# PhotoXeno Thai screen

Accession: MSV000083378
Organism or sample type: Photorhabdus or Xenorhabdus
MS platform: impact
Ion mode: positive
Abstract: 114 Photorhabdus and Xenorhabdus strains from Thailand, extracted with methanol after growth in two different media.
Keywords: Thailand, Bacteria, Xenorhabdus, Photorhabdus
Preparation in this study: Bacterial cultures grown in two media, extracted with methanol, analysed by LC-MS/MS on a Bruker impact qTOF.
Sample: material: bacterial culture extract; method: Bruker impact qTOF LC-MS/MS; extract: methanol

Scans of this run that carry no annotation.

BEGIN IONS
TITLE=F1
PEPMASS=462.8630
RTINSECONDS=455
462.8647 999
133.0847 410
129.1014 385
102.0672 204
453.8630 180
379.3323 173
146.0931 169
460.6627 158
257.1963 149
124.0798 145
454.3620 145
162.0913 137
120.0801 128
177.1118 125
END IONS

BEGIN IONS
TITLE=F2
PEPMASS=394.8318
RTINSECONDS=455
129.1004 999
385.7686 747
394.8347 641
386.2692 559
149.0233 474
129.0688 431
144.0785 417
257.1983 386
386.3295 368
157.0646 358
120.0798 299
383.2504 292
367.7541 290
104.0518 285
END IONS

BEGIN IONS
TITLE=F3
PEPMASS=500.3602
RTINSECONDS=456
267.1342 999
204.1382 455
232.1328 299
166.0872 228
268.1372 173
133.0857 170
102.0664 143
124.0798 125
333.1804 115
480.2490 105
249.1229 84
177.1120 77
233.1375 69
146.0925 63
END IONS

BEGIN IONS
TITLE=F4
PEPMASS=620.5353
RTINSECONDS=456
133.0853 999
177.1124 668
124.0797 621
102.0665 474
146.0932 462
221.1380 306
155.0985 296
199.1254 251
168.1071 248
144.0765 197
166.0904 179
188.1031 152
265.1645 138
117.0906 126
END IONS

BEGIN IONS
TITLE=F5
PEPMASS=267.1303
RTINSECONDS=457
120.0803 999
152.0707 587
223.0853 428
165.1030 368
95.0844 359
192.0911 275
152.0149 229
110.0600 222
147.1110 222
227.1172 212
129.1005 196
130.1020 186
220.0889 179
130.0847 166
END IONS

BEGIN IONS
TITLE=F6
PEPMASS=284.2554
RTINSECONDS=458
192.0931 999
220.0886 782
191.0856 598
203.0853 265
221.0910 211
202.0775 193
193.0962 169
204.0925 155
205.1008 153
129.1016 130
95.0842 123
219.0800 104
105.0327 83
109.1013 75
END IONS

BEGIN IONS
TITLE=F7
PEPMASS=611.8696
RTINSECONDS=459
133.0851 999
124.0800 685
102.0661 678
177.1119 378
146.0932 281
144.0765 266
166.0902 208
155.0986 139
188.1036 112
221.1386 102
275.2077 98
168.1070 84
129.1015 73
131.0695 66
END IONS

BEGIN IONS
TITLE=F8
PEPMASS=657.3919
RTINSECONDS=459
133.0854 999
177.1122 577
124.0801 522
102.0664 461
146.0935 410
221.1384 364
342.2022 300
155.0987 268
168.1071 198
455.2853 187
188.1037 166
199.1253 161
166.0902 157
117.0902 155
END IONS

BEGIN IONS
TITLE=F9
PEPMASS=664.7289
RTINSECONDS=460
133.0853 999
177.1126 652
102.0664 539
124.0800 498
146.0932 428
168.1072 261
221.1389 260
155.0984 223
144.0765 205
166.0905 194
199.1262 190
188.1040 153
614.4829 142
243.1516 133
END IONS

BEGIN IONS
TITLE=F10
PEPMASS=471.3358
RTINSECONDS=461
471.3397 999
133.0855 223
465.3367 218
465.6686 160
177.1126 148
157.0647 95
124.0805 94
155.0996 89
467.3373 76
102.0654 73
388.3061 72
146.0937 71
100.1106 64
466.0019 63
END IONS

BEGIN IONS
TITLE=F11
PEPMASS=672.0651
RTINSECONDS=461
133.0854 999
177.1122 579
102.0663 523
124.0798 496
146.0929 374
155.0987 283
221.1390 240
168.1070 229
243.1506 206
199.1258 192
166.0899 183
188.1034 171
265.1649 162
117.0899 136
END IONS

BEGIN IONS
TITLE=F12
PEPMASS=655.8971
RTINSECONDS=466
133.0855 999
124.0798 558
177.1122 535
102.0664 500
146.0933 389
221.1383 219
155.0989 217
168.1069 206
166.0901 158
144.0762 142
117.0900 141
199.1246 139
188.1029 127
243.1520 101
END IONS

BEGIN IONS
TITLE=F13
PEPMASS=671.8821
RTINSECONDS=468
133.0854 999
356.2177 549
124.0801 512
177.1124 497
102.0662 460
146.0930 418
329.1820 411
487.2589 300
155.0983 263
221.1384 225
168.1066 212
187.1075 208
328.2231 208
117.0903 170
END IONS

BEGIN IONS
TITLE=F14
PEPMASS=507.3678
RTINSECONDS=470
128.1061 999
498.4119 557
100.1112 546
156.1019 457
102.0666 342
133.0849 316
124.0804 242
396.2852 206
241.1909 198
371.3145 173
499.4152 165
354.2761 95
269.1869 91
230.1382 79
END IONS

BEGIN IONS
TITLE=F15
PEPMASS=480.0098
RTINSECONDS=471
480.0123 999
133.0853 208
474.0090 175
474.3440 145
102.0662 132
124.0795 119
177.1125 99
155.0984 70
146.0929 67
474.6780 60
475.0091 54
157.0646 51
221.1367 51
168.1075 48
END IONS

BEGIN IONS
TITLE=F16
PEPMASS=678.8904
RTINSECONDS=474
133.0853 999
215.1393 814
177.1125 550
124.0799 520
370.2332 508
102.0662 453
146.0934 413
329.1816 350
253.1546 319
144.0765 244
271.1650 237
155.0986 230
166.0898 225
501.2741 223
END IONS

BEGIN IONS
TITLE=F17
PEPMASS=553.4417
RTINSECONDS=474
133.0852 999
124.0798 652
102.0664 634
177.1123 460
146.0932 342
100.1110 274
368.2905 265
155.0985 244
168.1070 162
221.1385 154
117.0907 134
199.1246 121
144.0768 117
166.0907 115
END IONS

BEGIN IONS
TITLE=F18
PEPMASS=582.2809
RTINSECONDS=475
133.0854 999
102.0664 883
124.0802 672
146.0934 374
177.1124 343
345.1848 192
144.0758 187
155.0980 165
166.0901 156
279.1377 135
262.1110 124
117.0901 92
304.1549 92
131.0694 87
END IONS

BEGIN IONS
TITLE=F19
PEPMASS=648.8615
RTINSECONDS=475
133.0853 999
124.0797 538
102.0663 517
177.1122 491
146.0932 408
155.0986 301
221.1384 201
168.1068 179
144.0761 141
199.1254 139
117.0907 133
166.0898 123
190.1191 107
210.1166 102
END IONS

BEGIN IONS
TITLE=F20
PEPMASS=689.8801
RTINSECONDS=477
133.0855 999
102.0661 758
124.0798 591
177.1124 418
144.0762 338
146.0932 323
117.0899 241
166.0898 207
188.1028 198
155.0985 191
254.1431 96
221.1393 95
210.1169 87
168.1067 85
END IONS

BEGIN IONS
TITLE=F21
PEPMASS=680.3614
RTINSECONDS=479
215.1392 999
133.0850 938
124.0801 609
102.0663 584
146.0929 390
177.1122 375
301.1548 320
319.1653 241
120.0796 222
166.0902 205
144.0761 197
218.1175 192
168.1066 188
155.0987 173
END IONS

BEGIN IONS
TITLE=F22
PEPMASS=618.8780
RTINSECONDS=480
133.0854 999
102.0664 691
124.0798 601
146.0934 349
177.1125 304
117.0902 155
144.0760 154
166.0901 139
155.0989 133
168.1070 107
221.1383 89
188.1027 77
131.0698 74
272.1595 46
END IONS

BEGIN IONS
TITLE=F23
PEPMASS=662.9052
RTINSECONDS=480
133.0853 999
102.0663 774
124.0797 647
177.1122 417
144.0762 271
146.0932 262
166.0893 209
117.0902 190
155.0983 173
168.1071 160
188.1040 137
621.3337 118
221.1375 117
131.0697 98
END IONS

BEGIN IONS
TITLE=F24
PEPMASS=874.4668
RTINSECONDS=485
810.4736 999
657.3965 986
120.0798 744
169.1333 693
639.3847 664
296.1967 489
133.0853 462
643.3800 438
384.1925 413
237.1226 411
658.3991 406
811.4753 394
197.1280 393
301.1222 377
END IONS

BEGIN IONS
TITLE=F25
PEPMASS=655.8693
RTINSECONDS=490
133.0852 999
124.0797 618
102.0662 611
177.1123 514
146.0932 392
342.2022 251
155.0983 251
221.1384 201
166.0903 189
225.1234 166
117.0900 156
168.1070 156
144.0766 154
188.1037 140
END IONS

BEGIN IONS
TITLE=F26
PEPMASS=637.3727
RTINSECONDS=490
133.0853 999
102.0663 674
124.0801 553
177.1120 346
146.0930 289
144.0760 198
155.0986 190
117.0902 142
166.0898 117
168.1063 110
131.0694 91
221.1379 84
188.1037 72
134.0889 68
END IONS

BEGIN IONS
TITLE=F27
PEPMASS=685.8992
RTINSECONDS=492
133.0855 999
102.0664 564
177.1121 526
124.0798 504
146.0933 382
144.0764 207
166.0903 207
155.0982 206
117.0903 199
221.1386 182
188.1028 165
168.1069 162
199.1254 131
384.2495 126
END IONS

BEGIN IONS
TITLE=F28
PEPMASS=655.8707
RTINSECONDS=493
133.0853 999
124.0800 653
102.0662 529
177.1127 528
146.0930 410
155.0984 270
221.1388 208
168.1070 189
199.1250 186
166.0903 180
117.0900 167
144.0760 158
188.1024 132
190.1206 125
END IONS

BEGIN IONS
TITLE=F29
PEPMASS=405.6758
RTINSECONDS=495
114.0907 999
331.1824 760
331.6830 618
120.0801 390
142.0853 196
403.7168 180
366.1808 179
367.1780 162
282.1470 156
129.1011 150
332.1823 150
237.1197 145
225.1223 135
354.1845 133
END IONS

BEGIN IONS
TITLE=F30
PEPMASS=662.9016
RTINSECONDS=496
133.0851 999
102.0664 717
124.0793 625
177.1120 454
146.0934 306
144.0762 200
166.0902 190
117.0903 162
155.0985 147
221.1374 141
168.1067 126
99.0786 106
188.1040 96
113.0590 83
END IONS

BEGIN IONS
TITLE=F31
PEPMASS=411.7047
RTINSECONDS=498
411.7078 999
362.1732 762
362.6761 235
339.1714 227
363.1786 110
339.6754 84
129.1005 69
399.7807 60
313.1393 57
124.0787 56
174.0900 56
128.1068 42
175.0920 40
290.1353 40
END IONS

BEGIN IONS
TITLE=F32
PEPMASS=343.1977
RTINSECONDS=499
240.2328 999
142.0847 576
114.0900 485
263.0001 431
241.2322 394
220.0863 357
190.1217 245
143.0882 236
95.0847 232
315.2151 228
298.8965 207
341.2662 203
168.9864 195
134.9573 187
END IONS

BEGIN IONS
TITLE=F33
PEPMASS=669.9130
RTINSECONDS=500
133.0853 999
177.1120 556
102.0662 527
124.0797 474
146.0930 423
155.0981 242
221.1381 220
166.0900 186
168.1073 177
370.2335 177
144.0760 165
117.0900 165
199.1257 147
329.1823 143
END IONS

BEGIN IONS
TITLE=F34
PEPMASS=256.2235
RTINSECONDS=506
95.0848 999
210.2233 674
134.9557 485
102.9252 384
101.9486 296
109.0988 296
135.1127 242
179.9614 219
95.1124 213
144.0776 213
186.9270 213
211.2214 213
105.0712 195
174.1128 195
END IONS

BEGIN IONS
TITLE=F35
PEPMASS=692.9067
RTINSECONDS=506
133.0853 999
102.0664 566
124.0798 523
177.1123 366
146.0930 315
144.0767 205
166.0897 182
155.0984 175
267.1710 171
117.0901 169
221.1389 155
329.1820 141
168.1065 140
188.1036 139
END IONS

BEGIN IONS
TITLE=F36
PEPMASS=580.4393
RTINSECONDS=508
129.1017 999
133.0854 734
243.1815 572
102.0662 541
124.0798 538
580.4412 326
177.1124 266
146.0933 264
166.0898 134
144.0762 127
155.0988 127
168.1065 84
221.1384 74
130.1045 73
END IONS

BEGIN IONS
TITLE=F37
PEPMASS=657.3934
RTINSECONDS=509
133.0854 999
102.0663 669
169.1332 489
124.0801 431
197.1283 430
177.1122 286
657.3960 277
146.0936 273
144.0758 227
296.1971 212
310.2129 164
166.0899 161
155.0981 158
120.0798 151
END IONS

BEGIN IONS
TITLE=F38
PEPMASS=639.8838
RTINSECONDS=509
133.0854 999
124.0799 535
177.1123 534
102.0663 454
146.0931 333
221.1385 199
166.0901 183
155.0988 181
144.0762 175
168.1068 160
188.1030 145
117.0906 140
199.1254 126
210.1164 109
END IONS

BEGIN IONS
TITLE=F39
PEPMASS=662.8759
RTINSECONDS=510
133.0855 999
356.2180 529
124.0797 454
177.1121 454
102.0664 409
146.0929 318
129.1019 217
200.1282 215
328.2224 208
144.0760 207
155.0988 194
221.1383 187
239.1391 183
99.0790 180
END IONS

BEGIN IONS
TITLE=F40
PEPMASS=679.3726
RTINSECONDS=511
679.3777 999
133.0851 962
102.0664 444
124.0796 415
177.1120 315
146.0931 236
166.0896 216
144.0767 177
155.0986 142
117.0903 127
188.1028 126
131.0694 114
221.1373 94
99.0793 92
END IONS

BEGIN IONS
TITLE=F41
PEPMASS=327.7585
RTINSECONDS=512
105.0691 999
129.1005 735
98.9848 657
144.0783 651
152.9471 511
95.0834 477
102.0885 399
123.1162 298
275.2045 298
106.0684 253
222.0852 241
143.0372 213
103.0524 208
151.0753 196
END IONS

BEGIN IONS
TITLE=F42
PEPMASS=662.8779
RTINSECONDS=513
133.0854 999
177.1120 477
124.0798 428
356.2185 417
102.0662 410
146.0930 314
155.0985 209
221.1388 196
117.0901 191
168.1070 185
166.0898 182
144.0765 176
328.2229 160
487.2581 146
END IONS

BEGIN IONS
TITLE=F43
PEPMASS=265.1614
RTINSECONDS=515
152.0695 999
192.0939 608
132.9376 372
191.0862 372
97.9675 316
117.0716 298
193.0072 273
133.0917 248
220.0924 248
123.0885 242
192.9469 242
111.1136 236
193.0955 223
202.0774 211
END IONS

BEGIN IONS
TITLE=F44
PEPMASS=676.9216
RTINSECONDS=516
133.0853 999
177.1122 544
124.0799 523
102.0664 429
146.0930 371
155.0986 201
221.1386 200
166.0898 182
144.0763 176
117.0900 157
188.1035 155
168.1068 150
210.1160 118
99.0795 117
END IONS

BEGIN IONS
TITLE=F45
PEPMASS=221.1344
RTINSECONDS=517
191.0852 999
134.9548 348
192.0923 245
190.0751 178
189.0707 147
105.0688 128
219.2194 90
165.0692 78
119.9296 75
193.0956 75
129.0717 63
95.0851 61
149.0574 61
179.0150 61
END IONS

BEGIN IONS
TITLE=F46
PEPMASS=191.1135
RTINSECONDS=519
105.0684 999
135.0426 924
144.0803 587
117.0553 313
189.0685 238
106.0705 194
117.9587 194
143.0736 194
108.0507 190
123.0062 190
127.0505 178
102.9354 166
131.9597 147
117.0681 143
END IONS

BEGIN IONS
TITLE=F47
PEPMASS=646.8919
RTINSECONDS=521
133.0850 999
124.0797 565
102.0661 524
177.1123 500
146.0932 400
117.0898 215
155.0983 215
168.1067 210
221.1389 176
188.1028 154
166.0903 140
144.0758 124
199.1246 122
190.1200 82
END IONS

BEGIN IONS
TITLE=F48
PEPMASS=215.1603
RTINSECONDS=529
191.0867 999
102.0370 239
115.0954 199
192.0931 199
98.0578 189
189.0678 184
134.9531 174
157.9539 169
106.0650 164
114.0441 164
117.0657 159
113.9657 154
100.9909 149
115.0514 139
END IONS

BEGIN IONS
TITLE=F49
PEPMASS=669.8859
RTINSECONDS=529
133.0854 999
370.2334 934
253.1547 790
124.0797 590
177.1122 561
102.0663 458
271.1655 382
342.2386 368
146.0930 336
501.2737 281
117.0903 227
221.1387 225
371.2366 208
155.0990 201
END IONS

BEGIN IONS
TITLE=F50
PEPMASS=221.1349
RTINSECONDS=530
191.0843 999
192.0898 358
134.9559 205
107.0484 156
118.0370 93
190.0739 93
97.0385 86
129.0708 83
103.0179 78
130.0214 78
131.0876 73
105.0418 70
118.9402 70
163.0405 70
END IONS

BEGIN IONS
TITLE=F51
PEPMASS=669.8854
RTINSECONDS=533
370.2335 999
253.1546 720
133.0852 582
271.1651 438
342.2386 390
501.2743 308
102.0663 296
124.0798 278
177.1119 264
669.8867 219
371.2363 214
570.3278 207
146.0935 191
200.1281 166
END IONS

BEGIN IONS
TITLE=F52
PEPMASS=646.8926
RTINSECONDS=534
342.2020 999
133.0852 698
225.1235 578
243.1343 470
124.0802 443
455.2857 411
102.0664 394
177.1124 394
314.2080 319
146.0930 262
561.3512 218
343.2061 211
155.0984 207
328.1865 179
END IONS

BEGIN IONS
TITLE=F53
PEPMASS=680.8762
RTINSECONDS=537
133.0852 999
177.1126 517
124.0800 385
102.0665 378
117.0904 308
146.0937 271
155.0987 219
168.1065 173
99.0787 145
221.1385 144
199.1248 137
144.0761 133
166.0900 129
188.1030 119
END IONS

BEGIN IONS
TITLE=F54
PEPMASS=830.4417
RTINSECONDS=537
120.0797 999
133.0852 754
169.1334 613
273.1234 591
420.1928 558
392.1975 506
827.4274 499
643.3789 437
197.1284 430
296.1978 422
413.2746 421
625.3680 350
828.4290 335
291.1349 301
END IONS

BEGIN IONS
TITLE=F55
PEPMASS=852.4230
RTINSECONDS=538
133.0851 999
124.0794 480
102.0660 469
177.1121 397
117.0906 362
783.4004 346
146.0924 292
852.4238 250
131.0699 225
784.3969 205
755.3679 195
120.0794 189
301.1544 186
144.0776 173
END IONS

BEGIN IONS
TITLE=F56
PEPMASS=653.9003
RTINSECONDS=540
133.0853 999
177.1124 609
124.0799 508
102.0663 481
146.0935 314
117.0902 262
221.1386 245
155.0986 222
144.0758 205
166.0899 196
99.0792 184
168.1069 183
188.1032 160
356.2188 155
END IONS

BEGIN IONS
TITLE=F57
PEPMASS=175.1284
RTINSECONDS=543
130.0635 999
101.0012 472
117.0674 472
144.0435 434
103.0532 310
129.0685 304
116.0492 298
128.0632 298
145.0443 230
126.9813 192
138.9107 168
105.0653 155
115.0516 155
150.0872 149
END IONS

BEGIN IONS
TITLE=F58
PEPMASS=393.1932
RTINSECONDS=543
310.2379 999
166.0536 971
328.2481 454
98.0588 382
149.0258 302
144.0652 235
311.2410 221
102.0537 218
264.2322 135
100.0384 112
329.2522 92
167.0572 48
234.2222 43
168.0485 42
END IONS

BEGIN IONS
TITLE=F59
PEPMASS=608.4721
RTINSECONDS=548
129.1012 999
133.0853 691
124.0798 566
102.0659 550
243.1814 483
136.0751 436
278.1583 380
137.0779 341
177.1119 294
214.1628 279
249.1608 279
213.1595 273
146.0929 242
608.4755 239
END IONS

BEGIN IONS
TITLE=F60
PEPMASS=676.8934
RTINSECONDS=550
384.2498 999
267.1705 809
285.1808 412
133.0850 357
370.2347 321
356.2550 295
253.1542 281
143.1172 252
570.3300 243
515.2891 240
329.1816 223
214.1438 208
385.2523 208
117.0903 201
END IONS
